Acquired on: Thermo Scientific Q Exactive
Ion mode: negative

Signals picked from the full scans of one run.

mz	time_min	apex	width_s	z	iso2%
389.218	4.42	2.9e4	15	-	-
195.051	4.43	2.9e5	70	-	-
177.077	4.43	2.0e5	15	-	-
114.936	4.43	1.7e5	18	-	-
273.134	4.43	1.2e5	12	-	-
124.991	4.43	1.2e5	20	-	-
102.020	4.43	1.0e5	9	-	-
459.327	4.43	1.0e5	13	1	-
243.124	4.43	9.8e4	84	-	-
129.019	4.43	8.6e4	17	-	-
111.045	4.43	8.6e4	23	-	-
184.098	4.43	8.0e4	92	-	-
299.150	4.43	7.3e4	10	-	-
95.050	4.43	6.9e4	11	-	-
139.076	4.43	5.1e4	14	-	-
349.187	4.43	5.1e4	9	-	-
229.108	4.43	5.0e4	20	-	-
177.092	4.43	4.8e4	26	-	-
419.229	4.43	4.7e4	11	-	-
110.036	4.43	4.4e4	43	-	-
373.187	4.43	4.4e4	12	-	-
155.083	4.43	4.3e4	25	-	-
212.060	4.43	4.0e4	12	-	-
359.208	4.43	3.9e4	7	-	-
403.234	4.43	3.8e4	11	-	-
331.140	4.43	3.8e4	13	-	-
321.192	4.43	3.7e4	9	-	-
368.156	4.43	3.6e4	17	-	-
357.192	4.43	3.6e4	13	-	-
437.239	4.43	3.5e4	8	-	-
163.015	4.43	3.5e4	38	-	-
235.119	4.43	3.5e4	12	-	-
161.884	4.43	3.3e4	15	-	-
212.031	4.43	3.2e4	11	-	-
183.037	4.43	3.1e4	15	-	-
205.004	4.43	3.1e4	5	-	-
283.155	4.43	3.1e4	12	-	-
155.071	4.44	2.9e5	15	1	-
113.061	4.44	2.9e5	11	-	-
127.040	4.44	1.5e5	94	-	-
125.004	4.44	1.1e5	11	-	-
190.036	4.44	9.9e4	11	-	-
335.171	4.44	6.6e4	16	-	-
139.015	4.44	6.4e4	21	-	-
331.176	4.44	6.4e4	12	-	-
347.171	4.44	6.3e4	12	-	-
195.077	4.44	5.0e4	18	-	-
345.192	4.44	4.0e4	11	-	-
135.971	4.45	1.8e5	33	-	-
99.045	4.45	1.6e5	13	-	-
123.057	4.45	1.3e5	156	-	-
215.051	4.45	1.1e5	12	-	-
95.025	4.45	9.7e4	162	-	-
117.069	4.45	9.2e4	9	-	-
289.129	4.45	8.9e4	22	-	-
191.092	4.45	6.8e4	13	-	-
301.166	4.45	6.6e4	14	-	-
375.202	4.45	5.9e4	12	-	-
109.030	4.45	4.5e4	13	-	-
319.140	4.45	4.4e4	12	-	-
98.949	4.45	4.3e4	42	-	-
259.155	4.45	3.9e4	8	-	-
139.051	4.45	3.6e4	14	-	-
152.919	4.45	3.5e4	7	-	-
377.218	4.45	3.4e4	8	-	-
345.155	4.45	3.3e4	14	-	-
127.015	4.45	3.3e4	48	-	-
303.181	4.45	3.2e4	8	-	-
119.934	4.45	3.2e4	21	-	-
127.007	4.45	3.1e4	10	-	-
200.093	4.45	3.0e4	9	-	-
116.032	4.46	2.7e5	7	-	-
118.076	4.46	1.0e5	11	-	-
187.003	4.46	7.0e4	11	-	-
303.145	4.46	6.0e4	18	-	-
83.001	4.46	5.5e4	6	-	-
167.071	4.46	5.2e4	126	-	-
161.885	4.46	4.9e4	16	-	-
245.139	4.46	4.5e4	15	-	-
269.139	4.46	3.7e4	19	-	-
176.984	4.46	3.5e4	49	-	-
153.031	4.46	3.4e4	54	-	-
170.082	4.46	3.4e4	49	-	-
221.155	4.46	3.3e4	35	-	-
121.014	4.46	3.3e4	8	-	-
154.051	4.46	3.2e4	87	-	-
191.020	4.46	7.8e4	32	-	-
137.072	4.46	3.6e4	31	-	-
168.030	4.46	3.5e4	36	-	-
83.049	4.47	6.8e4	33	-	-
120.980	4.47	5.9e4	10	-	-
121.072	4.47	3.9e4	34	-	-
120.018	4.47	3.4e4	20	-	-
146.908	4.48	3.3e5	62	-	-
141.070	4.48	2.8e5	6	-	-
148.906	4.48	1.6e5	16	-	-
124.984	4.49	2.7e5	14	-	-
118.005	4.49	3.0e4	41	-	-
114.936	4.50	1.3e5	2	-	-
101.981	4.50	3.8e4	40	-	-
140.964	4.51	2.6e5	7	-	-
148.906	4.51	1.4e5	16	-	-
164.000	4.51	4.6e4	69	-	-
120.987	4.51	3.3e4	4	-	-
141.071	4.53	2.7e5	3	-	-
163.988	4.54	3.0e4	34	-	-
114.936	4.56	1.3e5	5	-	-
179.919	4.56	4.6e4	53	-	-
140.963	4.57	3.1e5	4	-	-
123.963	4.57	1.5e5	4	-	-
246.003	4.58	3.9e4	20	-	-
525.665	4.59	6.6e4	11	-	-
311.975	4.59	4.4e4	21	-	-
203.930	4.59	3.5e4	37	-	-
514.673	4.60	3.5e4	12	-	-
124.052	4.61	1.8e5	8	-	-
116.112	4.61	1.3e5	8	-	-
140.964	4.64	2.9e5	8	-	-
74.024	4.64	5.2e4	21	-	-
526.166	4.64	4.2e4	13	-	-
269.964	4.64	3.1e4	22	-	-
182.921	4.65	1.6e5	13	-	-
159.939	4.65	8.5e4	59	-	-
160.935	4.66	2.4e5	58	-	-
83.050	4.67	4.4e4	28	-	-
141.071	4.68	3.1e5	12	-	-
288.013	4.68	6.1e4	55	-	-
105.961	4.68	5.1e4	160	-	-
238.095	4.68	4.1e4	19	-	-
121.072	4.68	3.8e4	60	-	-
123.989	4.68	3.1e4	59	-	-
114.936	4.69	1.4e5	12	-	-
182.921	4.70	1.4e5	3	-	-
161.936	4.71	3.2e4	57	-	-
222.135	4.72	3.3e5	8	1	-
204.970	4.72	4.4e4	32	-	-
182.921	4.74	1.6e5	7	-	-
513.665	4.74	5.0e4	12	-	-
501.665	4.74	4.5e4	10	2	-
524.657	4.75	3.1e4	14	-	-
120.987	4.76	3.6e4	22	-	-
146.046	4.77	8.4e4	22	-	-
310.091	4.78	5.9e4	12	-	-
114.936	4.84	1.3e5	10	-	-
120.987	4.84	3.4e4	11	-	-
140.963	4.85	3.1e5	12	-	-
204.970	4.86	6.0e4	7	-	-
182.921	4.87	1.6e5	7	-	-
83.001	4.89	3.9e4	17	-	-
83.050	4.94	3.3e4	8	-	-
141.071	4.96	2.9e5	16	-	-
184.997	5.00	4.6e4	10	-	-
158.910	5.02	3.3e4	28	-	-
187.107	5.02	3.0e4	42	-	-
274.068	5.05	4.2e4	21	-	-
409.103	5.05	3.6e4	29	-	-
217.108	5.06	6.2e4	7	-	-
204.970	5.06	4.9e4	4	-	-
246.056	5.07	4.4e4	29	-	-
212.068	5.07	3.7e4	26	-	-
141.071	5.08	2.6e5	4	-	-
293.176	5.08	1.6e5	21	1	-
261.067	5.08	4.6e4	24	-	-
171.958	5.10	2.2e5	66	-	-
182.921	5.10	1.7e5	11	-	-
148.906	5.10	1.2e5	36	-	-
173.956	5.10	1.0e5	63	-	-
184.919	5.10	7.6e4	63	-	-
134.036	5.10	3.7e4	30	-	-
299.069	5.10	3.1e4	20	-	-
213.150	5.12	8.1e4	27	-	-
185.157	5.12	7.8e4	14	-	-
285.001	5.12	6.8e4	18	-	-
217.108	5.12	5.8e4	4	-	-
210.076	5.12	5.6e4	23	-	-
73.020	5.12	3.5e4	25	-	-
89.043	5.13	1.9e5	24	-	-
131.045	5.13	8.0e4	24	-	-
117.038	5.13	5.4e4	26	-	-
288.054	5.13	4.6e4	25	-	-
229.144	5.13	3.0e4	18	-	-
90.019	5.14	3.2e5	26	-	-
211.073	5.14	2.2e5	24	-	-
182.921	5.14	1.4e5	3	-	-
307.140	5.14	4.1e4	21	-	-
148.052	5.14	3.9e4	26	-	-
182.066	5.14	3.9e4	23	-	-
260.122	5.14	3.7e4	20	-	-
227.129	5.14	3.6e4	20	-	-
104.035	5.14	3.4e4	24	-	-
365.182	5.14	3.2e4	6	-	-
564.233	5.14	3.1e4	5	-	-
154.062	5.15	2.5e5	24	-	-
289.050	5.15	1.9e5	26	-	-
231.087	5.15	1.4e5	38	-	-
100.031	5.15	1.0e5	23	-	-
373.125	5.15	7.7e4	9	-	-
351.166	5.15	3.3e4	17	-	-
247.068	5.16	2.5e5	24	-	-
378.142	5.16	2.0e5	11	-	-
242.176	5.16	1.9e5	9	1	-
327.100	5.16	1.4e5	25	-	-
565.229	5.16	1.3e5	12	-	-
250.076	5.16	1.1e5	27	-	-
161.045	5.16	8.0e4	32	-	-
381.150	5.16	6.3e4	9	-	-
377.130	5.16	6.2e4	14	-	-
242.052	5.16	5.5e4	24	-	-
377.146	5.16	5.3e4	11	-	-
221.800	5.16	4.2e4	27	-	-
143.023	5.17	1.6e5	32	-	-
195.077	5.17	1.0e5	5	-	-
179.056	5.17	9.5e4	25	-	-
222.046	5.17	5.1e4	7	-	-
331.097	5.17	3.9e4	20	-	-
192.958	5.17	3.2e4	12	-	-
219.037	5.17	3.1e4	6	-	-
371.160	5.18	3.1e5	21	-	-
75.000	5.18	9.0e4	24	-	-
118.970	5.18	8.3e4	13	-	-
72.993	5.18	6.1e4	29	-	-
91.031	5.18	5.2e4	22	-	-
134.895	5.18	4.2e4	11	-	-
87.027	5.18	4.0e4	21	-	-
223.798	5.18	3.9e4	26	-	-
144.030	5.18	3.7e4	23	-	-
225.027	5.18	3.4e4	32	-	-
376.135	5.18	3.3e4	11	-	-
122.045	5.18	3.3e4	26	-	-
108.030	5.18	3.3e4	18	-	-
315.181	5.18	3.2e4	29	-	-
76.039	5.18	3.0e4	21	-	-
205.051	5.18	3.0e4	26	-	-
231.124	5.18	3.0e4	37	-	-
116.973	5.19	2.8e5	18	-	-
220.049	5.19	1.6e5	10	-	-
244.094	5.19	1.0e5	24	-	-
138.860	5.19	9.8e4	42	-	-
183.060	5.19	7.9e4	27	-	-
166.062	5.19	6.5e4	21	-	-
475.133	5.19	6.5e4	24	-	-
247.102	5.19	4.6e4	24	-	-
84.022	5.19	4.0e4	27	-	-
152.047	5.19	3.8e4	29	-	-
136.862	5.20	1.5e5	43	-	-
267.079	5.20	7.6e4	26	-	-
352.046	5.20	3.7e4	24	-	-
172.106	5.20	3.2e4	68	-	-
120.057	5.20	3.0e4	28	-	-
184.995	5.21	9.6e4	12	-	-
247.946	5.21	6.0e4	15	-	-
267.999	5.21	5.9e4	15	-	-
123.858	5.21	4.7e4	15	-	-
224.023	5.21	4.5e4	31	-	-
243.082	5.21	4.5e4	27	-	-
77.015	5.21	4.1e4	24	-	-
248.199	5.21	3.6e4	4	-	-
92.006	5.21	3.6e4	17	-	-
183.069	5.21	3.5e4	21	-	-
123.947	5.21	3.5e4	4	-	-
215.033	5.21	3.3e4	7	-	-
124.905	5.22	7.4e4	25	-	-
156.027	5.22	7.1e4	29	-	-
185.158	5.22	6.1e4	5	-	-
83.050	5.22	4.9e4	8	-	-
485.634	5.22	4.7e4	5	-	-
120.987	5.22	4.1e4	35	-	-
219.124	5.22	3.0e4	36	-	-
100.023	5.22	3.0e4	10	-	-
249.069	5.23	3.6e4	24	-	-
215.092	5.24	2.1e5	84	1	-
83.001	5.24	7.0e4	16	-	-
116.935	5.25	1.1e5	29	-	-
253.086	5.25	7.5e4	14	-	-
156.067	5.25	3.7e4	86	-	-
125.018	5.25	3.5e4	13	-	-
114.936	5.26	2.6e5	17	-	-
245.103	5.26	9.7e4	29	-	-
189.077	5.26	5.2e4	28	-	-
416.142	5.26	4.4e4	26	-	-
214.833	5.26	3.1e4	24	-	-
117.929	5.27	5.4e4	19	-	-
216.099	5.27	4.0e4	11	-	-
83.050	5.28	4.2e4	8	-	-
173.118	5.28	3.7e4	40	-	-
91.031	5.29	3.4e4	9	-	-
76.012	5.29	3.3e4	32	-	-
175.061	5.30	1.1e5	53	-	-
147.030	5.31	9.3e4	26	-	-
83.049	5.33	7.0e4	8	-	-
123.946	5.33	4.7e4	27	-	-
103.004	5.34	3.0e5	26	-	-
105.955	5.36	6.5e4	21	-	-
83.050	5.36	4.1e4	6	-	-
163.908	5.36	3.1e4	21	-	-
114.936	5.37	2.2e5	4	-	-
159.869	5.37	7.1e4	63	-	-
83.001	5.37	5.7e4	11	-	-
123.858	5.37	4.0e4	16	-	-
204.970	5.40	1.0e5	18	-	-
236.971	5.40	9.9e4	31	-	-
226.801	5.40	4.8e4	27	-	-
387.026	5.40	4.4e4	29	-	-
270.942	5.40	4.3e4	16	-	-
123.989	5.40	3.0e4	14	-	-
299.006	5.41	1.5e5	24	-	-
224.803	5.41	1.0e5	28	-	-
157.871	5.41	9.5e4	62	-	-
263.012	5.41	7.6e4	21	-	-
328.984	5.41	7.1e4	13	-	-
345.016	5.41	5.2e4	26	-	-
256.996	5.41	4.5e4	19	-	-
368.977	5.41	3.0e4	19	-	-
114.936	5.42	2.2e5	4	-	-
314.946	5.42	1.0e5	28	-	-
96.970	5.42	1.0e5	25	-	-
286.974	5.42	6.7e4	15	-	-
220.996	5.42	6.2e4	29	-	-
74.024	5.42	5.6e4	19	-	-
125.043	5.42	3.3e4	25	-	-
172.958	5.44	1.4e5	143	-	-
148.906	5.44	1.1e5	7	-	-
127.997	5.44	7.8e4	28	-	-
198.954	5.45	4.6e4	13	-	-
246.981	5.46	1.9e5	16	-	-
218.006	5.46	1.7e5	42	-	-
157.872	5.46	1.7e5	63	-	-
305.023	5.46	1.2e5	47	-	-
188.056	5.46	1.2e5	17	-	-
181.009	5.46	9.9e4	13	-	-
283.029	5.46	6.7e4	23	-	-
217.108	5.46	6.5e4	10	-	-
83.001	5.46	4.7e4	8	-	-
365.031	5.46	3.0e4	11	-	-
99.926	5.47	2.9e5	13	-	-
174.992	5.47	2.3e5	24	-	-
100.926	5.47	3.1e4	15	-	-
114.936	5.48	2.2e5	3	-	-
381.009	5.48	4.6e4	24	-	-
176.984	5.48	3.1e4	11	-	-
143.915	5.49	2.5e5	12	-	-
143.991	5.49	2.3e5	14	-	-
137.905	5.49	3.6e4	25	-	-
234.976	5.50	2.6e5	45	-	-
182.921	5.50	1.7e5	21	-	-
262.955	5.50	7.6e4	2	-	-
133.051	5.50	6.9e4	31	-	-
144.067	5.50	6.1e4	26	-	-
101.981	5.50	4.3e4	12	-	-
215.838	5.50	4.1e4	17	-	-
344.958	5.50	3.8e4	3	-	-
302.948	5.50	3.7e4	5	-	-
244.113	5.50	3.4e4	27	-	-
135.030	5.51	2.3e5	9	-	-
94.972	5.51	5.7e4	39	-	-
142.996	5.51	5.0e4	11	-	-
83.050	5.51	3.5e4	5	-	-
158.939	5.52	3.5e5	3	-	-
156.912	5.52	9.6e4	4	-	-
278.929	5.52	6.3e4	2	-	-
135.045	5.53	1.5e5	191	-	-
122.061	5.53	7.1e4	6	-	-
179.918	5.53	7.0e4	3	-	-
128.045	5.53	5.6e4	18	-	-
120.035	5.53	5.5e4	20	-	-
376.906	5.53	5.1e4	5	-	-
181.917	5.53	3.8e4	2	-	-
363.202	5.54	2.2e5	3	-	-
105.955	5.54	1.6e5	3	-	-
305.160	5.54	1.5e5	3	-	-
264.094	5.54	1.4e5	2	-	-
419.229	5.54	1.3e5	3	-	-
333.155	5.54	1.3e5	3	-	-
168.067	5.54	1.3e5	3	-	-
375.202	5.54	1.2e5	2	-	-
361.187	5.54	1.2e5	3	-	-
215.051	5.54	1.0e5	3	-	-
346.260	5.54	9.7e4	2	-	-
241.108	5.54	8.9e4	3	-	-
95.050	5.54	8.6e4	3	-	-
335.171	5.54	8.4e4	3	-	-
299.150	5.54	8.3e4	3	-	-
157.018	5.54	7.8e4	8	-	-
357.192	5.54	7.1e4	2	-	-
345.192	5.54	5.9e4	4	-	-
139.051	5.54	4.5e4	4	-	-
235.974	5.54	4.5e4	31	-	-
387.202	5.54	4.2e4	3	-	-
225.113	5.54	3.9e4	5	-	-
120.017	5.54	3.5e4	5	-	-
120.987	5.54	3.4e4	20	-	-
343.176	5.54	3.4e4	2	-	-
137.072	5.54	3.3e4	5	-	-
135.051	5.54	3.2e4	19	-	-
138.056	5.54	3.1e4	3	-	-
109.066	5.54	2.9e4	7	-	-
418.974	5.55	1.9e5	9	-	-
99.045	5.55	1.8e5	3	-	-
180.957	5.55	1.6e5	2	-	-
379.197	5.55	1.3e5	2	-	-
